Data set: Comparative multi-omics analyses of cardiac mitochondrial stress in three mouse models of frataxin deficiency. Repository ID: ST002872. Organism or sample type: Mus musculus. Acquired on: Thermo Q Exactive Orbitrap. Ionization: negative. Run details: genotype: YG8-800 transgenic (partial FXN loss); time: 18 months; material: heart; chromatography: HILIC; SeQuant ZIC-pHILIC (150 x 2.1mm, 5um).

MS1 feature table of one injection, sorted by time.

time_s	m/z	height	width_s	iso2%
13	114.936	1.7e5	118	-
16	122.025	1.7e5	11	-
16	125.900	2.0e4	8	-
24	220.913	4.5e4	64	-
28	142.997	2.3e4	185	-
32	149.945	3.5e4	43	-
40	151.009	2.7e4	30	-
47	124.015	2.0e4	107	-
51	151.009	2.8e4	32	-
56	119.030	1.9e4	36	-
63	168.005	4.7e4	11	-
64	142.998	2.7e4	169	-
71	149.947	2.4e4	32	-
72	149.989	7.6e4	20	-
74	150.004	2.5e4	52	-
76	228.932	2.2e4	102	-
85	109.000	5.9e4	36	-
89	122.025	1.7e5	94	-
89	229.062	2.0e4	43	-
90	149.989	7.9e4	8	-
90	109.034	2.5e4	133	-
90	119.039	2.0e4	19	-
91	74.962	2.5e4	213	-
93	149.988	8.4e4	59	-
93	109.001	5.9e4	39	-
98	149.945	3.4e4	51	-
99	151.010	2.1e4	27	-
102	162.960	2.5e4	176	-
104	204.913	2.1e4	111	-
108	135.020	5.3e4	137	-
110	165.041	1.3e5	29	-
112	368.976	6.3e4	11	-
112	437.240	6.0e4	11	-
112	339.200	3.0e4	13	-
113	412.966	1.4e5	9	-
113	325.184	7.6e4	12	-
113	313.078	7.6e4	20	-
113	318.980	3.8e4	7	-
113	410.221	3.6e4	12	-
113	390.240	2.3e4	9	-
114	362.970	5.6e4	8	-
114	154.037	2.9e4	82	-
114	329.047	2.1e4	7	-
116	265.148	1.4e5	9	-
116	295.155	2.8e4	21	-
116	445.200	2.8e4	13	-
116	205.160	2.8e4	13	-
117	312.973	6.6e4	7	-
117	268.983	4.8e4	7	-
117	137.967	2.0e4	93	-
117	152.996	2.0e4	78	-
118	239.060	1.8e5	23	-
118	283.110	3.1e4	6	-
118	177.048	2.1e4	81	-
119	223.028	4.2e4	26	-
119	169.834	2.6e4	47	-
119	240.059	2.2e4	20	-
121	346.260	2.2e5	14	-
121	122.025	1.6e5	8	-
121	211.134	1.1e5	11	-
121	369.051	4.2e4	10	-
121	167.837	2.5e4	85	-
121	197.118	2.3e4	14	-
122	302.234	2.3e4	9	-
122	119.039	2.3e4	6	-
122	287.078	2.1e4	6	-
123	309.101	4.3e4	6	-
123	472.219	2.4e4	12	-
124	447.134	7.7e4	12	-
126	184.984	1.8e5	7	-
126	249.153	6.5e4	7	-
126	365.001	4.3e4	7	-
126	195.139	3.8e4	19	-
126	101.002	3.8e4	7	-
126	198.892	2.2e4	125	-
126	441.270	2.0e4	10	-
127	294.982	1.1e5	6	-
127	297.957	8.6e4	5	-
127	277.181	6.7e4	9	-
127	225.062	5.5e4	9	-
127	228.205	3.4e4	10	-
127	344.135	3.3e4	9	-
127	277.144	3.2e4	14	-
127	297.243	2.5e4	19	-
127	139.076	2.1e4	11	-
128	252.079	1.4e5	10	-
128	233.046	9.6e4	7	-
128	225.186	5.8e4	11	-
128	213.186	5.5e4	15	-
128	269.212	5.4e4	12	-
128	414.213	4.9e4	12	-
128	254.076	4.5e4	9	-
128	294.055	3.4e4	7	-
128	192.067	3.3e4	14	-
128	223.134	3.2e4	9	-
128	267.196	2.1e4	7	-
128	312.101	2.0e4	10	-
128	170.011	2.0e4	118	-
129	223.170	8.3e4	10	-
129	362.172	5.3e4	10	-
